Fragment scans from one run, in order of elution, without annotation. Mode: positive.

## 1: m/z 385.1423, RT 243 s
60-100%:
180.102
25-60%:
303.170
5-25%:
124.076
0-5%:
138.092

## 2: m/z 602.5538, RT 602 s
60-100%:
209.115
25-60%:
460.387, 210.118, 389.957, 267.184, 267.329, 426.234, 162.976

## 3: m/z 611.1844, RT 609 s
60-100%:
356.071, 91.058, 355.070
25-60%:
285.010, 239.095, 299.062, 286.010, 300.062, 240.096
5-25%:
167.055

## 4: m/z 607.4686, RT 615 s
60-100%:
316.237, 355.070
25-60%:
285.010, 299.062, 91.058
5-25%:
239.095, 221.085, 259.167, 167.056, 149.045

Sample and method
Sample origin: Mus musculus
Acquired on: Q Exactive
Study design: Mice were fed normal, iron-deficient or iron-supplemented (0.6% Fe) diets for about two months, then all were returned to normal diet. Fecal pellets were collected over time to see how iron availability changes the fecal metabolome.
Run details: extract: methanol-water (4:1); material: feces; health: healthy; treatment: iron-deficient diet; time: day 4; diet phase: returned to normal diet; method: C18 reverse phase, ESI positive, Q Exactive, microflow
Project: 09182020 Mouse diet study microflow
